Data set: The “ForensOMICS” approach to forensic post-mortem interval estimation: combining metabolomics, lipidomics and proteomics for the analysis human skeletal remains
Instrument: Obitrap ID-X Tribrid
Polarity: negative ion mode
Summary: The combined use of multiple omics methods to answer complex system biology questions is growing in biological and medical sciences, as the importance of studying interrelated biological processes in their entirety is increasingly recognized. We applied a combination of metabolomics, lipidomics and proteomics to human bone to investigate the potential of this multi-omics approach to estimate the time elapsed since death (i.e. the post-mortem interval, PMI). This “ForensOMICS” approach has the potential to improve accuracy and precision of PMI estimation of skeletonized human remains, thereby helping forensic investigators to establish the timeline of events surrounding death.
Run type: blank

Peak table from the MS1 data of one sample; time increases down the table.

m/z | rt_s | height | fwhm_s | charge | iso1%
527.288 | 711 | 2.2e4 | 8 | - | -
488.886 | 711 | 2.7e4 | 20 | - | -
652.798 | 711 | 2.3e4 | 5 | - | -
1040.735 | 711 | 2.1e4 | 3 | - | -
984.643 | 712 | 2.5e4 | 3 | - | -
462.877 | 712 | 2.4e4 | 28 | - | -
1183.895 | 712 | 2.4e4 | 2 | - | -
756.463 | 712 | 2.3e4 | 6 | - | -
1179.849 | 712 | 2.6e4 | 22 | - | -
1005.614 | 712 | 2.5e4 | 2 | - | -
994.640 | 712 | 2.2e4 | 5 | - | -
930.612 | 712 | 2.0e4 | 1 | - | -
377.243 | 713 | 3.0e4 | 2 | - | -
950.592 | 713 | 2.8e4 | 25 | - | -
1217.841 | 713 | 2.7e4 | 9 | - | -
550.777 | 713 | 2.3e4 | 11 | - | -
902.641 | 713 | 2.3e4 | 3 | - | -
377.249 | 713 | 2.2e4 | 1 | - | -
789.606 | 713 | 2.9e4 | 3 | 1 | 59
929.596 | 713 | 2.5e4 | 24 | - | -
358.859 | 713 | 2.3e4 | 3 | - | -
644.380 | 713 | 2.2e4 | 16 | - | -
1155.828 | 713 | 2.1e4 | 15 | - | -
1127.813 | 713 | 2.1e4 | 3 | 1 | 107
456.251 | 713 | 2.3e4 | 9 | - | -
840.785 | 713 | 2.1e4 | 10 | - | -
388.857 | 714 | 2.1e4 | 2 | - | -
612.298 | 714 | 3.1e4 | 18 | - | -
897.580 | 714 | 3.0e4 | 16 | - | -
1068.737 | 714 | 3.6e4 | 3 | - | -
689.392 | 714 | 2.6e4 | 19 | - | -
1078.716 | 714 | 2.4e4 | 8 | - | -
759.612 | 714 | 2.2e4 | 2 | - | -
1015.819 | 714 | 2.1e4 | 2 | - | -
488.322 | 714 | 2.1e4 | 4 | - | -
662.827 | 715 | 2.6e4 | 31 | - | -
1095.844 | 715 | 2.5e4 | 8 | - | -
854.606 | 715 | 2.5e4 | 20 | - | -
633.342 | 715 | 2.1e4 | 7 | - | -
443.896 | 715 | 2.0e4 | 10 | - | -
1039.730 | 715 | 2.0e4 | 8 | - | -
776.811 | 715 | 3.1e4 | 7 | - | -
570.337 | 715 | 2.9e4 | 7 | - | -
673.392 | 715 | 2.9e4 | 33 | - | -
823.540 | 715 | 2.4e4 | 15 | - | -
797.506 | 715 | 2.4e4 | 2 | - | -
397.887 | 715 | 2.2e4 | 3 | - | -
608.319 | 715 | 2.2e4 | 29 | - | -
1128.817 | 715 | 2.1e4 | 3 | - | -
375.256 | 715 | 3.1e4 | 4 | - | -
352.910 | 716 | 2.6e4 | 36 | - | -
891.677 | 716 | 2.6e4 | 3 | - | -
973.665 | 716 | 2.1e4 | 4 | - | -
873.700 | 716 | 2.8e4 | 5 | - | -
942.780 | 717 | 2.3e4 | 4 | - | -
1024.630 | 717 | 2.2e4 | 4 | - | -
790.606 | 717 | 2.0e4 | 7 | - | -
580.793 | 717 | 2.0e4 | 2 | - | -
906.603 | 717 | 2.5e4 | 3 | - | -
1147.716 | 717 | 2.5e4 | 8 | - | -
722.406 | 717 | 2.1e4 | 12 | - | -
877.556 | 717 | 2.4e4 | 5 | - | -
643.374 | 717 | 2.2e4 | 2 | - | -
1071.728 | 717 | 2.7e4 | 3 | - | -
527.870 | 717 | 2.4e4 | 12 | - | -
1182.896 | 717 | 2.4e4 | 3 | - | -
911.582 | 717 | 2.3e4 | 2 | - | -
710.822 | 717 | 2.3e4 | 2 | - | -
914.582 | 717 | 2.2e4 | 2 | - | -
644.848 | 717 | 2.1e4 | 10 | - | -
984.640 | 717 | 2.0e4 | 5 | - | -
600.851 | 718 | 2.8e4 | 18 | - | -
914.678 | 718 | 2.3e4 | 6 | - | -
1151.879 | 718 | 2.1e4 | 3 | - | -
700.793 | 718 | 2.2e4 | 10 | - | -
658.809 | 718 | 2.3e4 | 7 | - | -
762.770 | 718 | 2.1e4 | 9 | - | -
971.643 | 718 | 2.6e4 | 7 | - | -
466.301 | 719 | 2.2e4 | 2 | - | -
1146.713 | 719 | 2.7e4 | 5 | - | -
840.471 | 719 | 2.2e4 | 7 | - | -
598.852 | 719 | 2.9e4 | 11 | - | -
522.835 | 719 | 2.5e4 | 10 | - | -
960.715 | 719 | 2.2e4 | 2 | - | -
1023.630 | 719 | 2.4e4 | 5 | - | -
1169.862 | 720 | 2.0e4 | 2 | - | -
930.602 | 720 | 2.2e4 | 2 | - | -
652.799 | 720 | 2.1e4 | 8 | - | -
973.666 | 720 | 2.0e4 | 2 | - | -
601.376 | 720 | 2.2e4 | 14 | - | -
970.646 | 720 | 2.2e4 | 7 | - | -
995.642 | 721 | 2.3e4 | 4 | - | -
443.896 | 721 | 2.1e4 | 8 | - | -
850.634 | 721 | 3.3e4 | 11 | - | -
454.848 | 721 | 2.7e4 | 64 | - | -
792.857 | 721 | 2.6e4 | 10 | - | -
897.581 | 721 | 2.6e4 | 9 | - | -
689.392 | 721 | 2.6e4 | 14 | - | -
604.869 | 721 | 2.5e4 | 14 | - | -
1036.673 | 721 | 2.4e4 | 2 | - | -
